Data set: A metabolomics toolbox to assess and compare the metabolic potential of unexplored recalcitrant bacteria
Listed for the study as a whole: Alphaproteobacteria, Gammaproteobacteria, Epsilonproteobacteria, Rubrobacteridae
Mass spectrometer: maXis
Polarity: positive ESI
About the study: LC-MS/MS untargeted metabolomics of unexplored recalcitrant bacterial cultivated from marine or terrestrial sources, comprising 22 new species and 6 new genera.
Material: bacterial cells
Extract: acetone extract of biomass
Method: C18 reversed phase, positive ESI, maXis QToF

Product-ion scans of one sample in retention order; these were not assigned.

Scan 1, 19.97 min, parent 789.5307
507.275 -- 1
579.296 -- 1
789.530 -- 100

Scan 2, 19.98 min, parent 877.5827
595.327 -- 1
667.346 -- 1
877.582 -- 100

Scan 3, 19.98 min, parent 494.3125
89.059 -- 1
309.277 -- 3
310.281 -- 1
494.312 -- 100

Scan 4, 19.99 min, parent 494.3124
89.059 -- 1
133.085 -- 1
309.278 -- 3
310.282 -- 1
494.313 -- 100

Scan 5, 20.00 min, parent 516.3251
89.059 -- 1
309.278 -- 3
310.282 -- 1
516.324 -- 100

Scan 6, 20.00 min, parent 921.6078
639.354 -- 1
711.372 -- 1
921.607 -- 100

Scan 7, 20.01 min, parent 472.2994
133.085 -- 1
309.277 -- 3
310.282 -- 1
472.299 -- 100

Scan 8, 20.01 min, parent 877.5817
595.324 -- 1
877.582 -- 100

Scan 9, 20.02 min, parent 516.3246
89.059 -- 1
133.085 -- 1
309.278 -- 4
310.281 -- 1
516.324 -- 100

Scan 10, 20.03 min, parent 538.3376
309.278 -- 3
310.282 -- 1
538.338 -- 100

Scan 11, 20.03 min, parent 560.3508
309.278 -- 4
310.281 -- 1
494.310 -- 1
560.351 -- 100

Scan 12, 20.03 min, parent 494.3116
89.060 -- 1
309.278 -- 3
494.312 -- 100

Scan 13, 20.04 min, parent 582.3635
199.092 -- 1
309.278 -- 3
310.282 -- 1
516.325 -- 1
582.364 -- 100

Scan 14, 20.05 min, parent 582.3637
309.278 -- 4
310.281 -- 1
516.327 -- 1
516.826 -- 1
582.364 -- 100

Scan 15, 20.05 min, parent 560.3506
89.060 -- 1
133.086 -- 1
309.278 -- 3
310.282 -- 1
560.351 -- 100

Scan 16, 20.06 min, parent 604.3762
265.962 -- 1
309.277 -- 3
310.283 -- 1
538.339 -- 2
538.837 -- 1
604.377 -- 100

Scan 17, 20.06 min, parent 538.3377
309.278 -- 3
310.282 -- 1
538.339 -- 100

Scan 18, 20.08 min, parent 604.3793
309.278 -- 3
604.378 -- 100

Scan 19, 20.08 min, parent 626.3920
309.279 -- 2
626.390 -- 100

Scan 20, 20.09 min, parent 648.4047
309.278 -- 2
582.364 -- 4
648.404 -- 100

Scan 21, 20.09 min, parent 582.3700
309.277 -- 3
582.365 -- 100

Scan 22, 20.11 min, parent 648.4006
309.277 -- 5
648.404 -- 100

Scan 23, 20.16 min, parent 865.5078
329.026 -- 8
643.523 -- 8
865.504 -- 100

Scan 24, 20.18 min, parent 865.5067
329.028 -- 6
643.524 -- 5
865.504 -- 100

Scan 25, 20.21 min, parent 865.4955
270.985 -- 4
329.026 -- 7
643.525 -- 4
865.504 -- 100

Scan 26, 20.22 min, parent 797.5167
195.002 -- 100
603.534 -- 6
625.514 -- 5
797.528 -- 24

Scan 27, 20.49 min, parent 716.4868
420.215 -- 18
577.517 -- 5
716.485 -- 100

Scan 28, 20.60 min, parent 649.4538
648.447 -- 5
649.454 -- 100

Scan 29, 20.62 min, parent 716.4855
420.214 -- 22
575.499 -- 4
716.484 -- 100

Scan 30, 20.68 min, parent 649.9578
648.449 -- 6
649.957 -- 100

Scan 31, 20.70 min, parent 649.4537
649.455 -- 100

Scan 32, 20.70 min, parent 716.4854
420.214 -- 21
421.220 -- 4
575.501 -- 4
716.484 -- 100

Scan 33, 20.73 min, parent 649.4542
648.445 -- 4
649.455 -- 100

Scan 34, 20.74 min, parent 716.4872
420.214 -- 16
421.219 -- 5
575.497 -- 4
716.483 -- 100

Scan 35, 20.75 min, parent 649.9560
649.455 -- 100
649.957 -- 67

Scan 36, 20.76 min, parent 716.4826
420.214 -- 16
421.218 -- 4
716.484 -- 100

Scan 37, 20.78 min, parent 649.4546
649.456 -- 100

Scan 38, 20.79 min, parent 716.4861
420.214 -- 17
421.217 -- 5
575.502 -- 3
716.484 -- 100

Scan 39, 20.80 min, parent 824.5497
824.553 -- 100

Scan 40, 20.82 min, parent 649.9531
648.443 -- 4
649.957 -- 100

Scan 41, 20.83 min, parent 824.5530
716.488 -- 5
824.553 -- 100

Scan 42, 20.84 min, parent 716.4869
420.213 -- 16
421.216 -- 5
575.502 -- 4
716.483 -- 100

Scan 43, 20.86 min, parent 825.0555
420.212 -- 4
716.481 -- 3
825.054 -- 100

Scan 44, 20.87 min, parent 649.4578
648.446 -- 2
649.455 -- 100
649.956 -- 63

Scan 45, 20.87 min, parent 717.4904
420.215 -- 43
421.216 -- 10
442.259 -- 7
717.486 -- 100

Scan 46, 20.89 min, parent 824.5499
309.277 -- 3
716.485 -- 3
824.550 -- 100

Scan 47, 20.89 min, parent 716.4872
420.214 -- 20
421.216 -- 5
575.499 -- 4
716.484 -- 100

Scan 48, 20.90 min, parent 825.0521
716.485 -- 3
825.053 -- 100

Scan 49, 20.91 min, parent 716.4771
420.214 -- 18
421.215 -- 4
575.501 -- 3
716.484 -- 100

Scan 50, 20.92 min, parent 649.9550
648.446 -- 4
649.957 -- 100

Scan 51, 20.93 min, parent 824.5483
309.277 -- 4
716.484 -- 2
824.552 -- 100
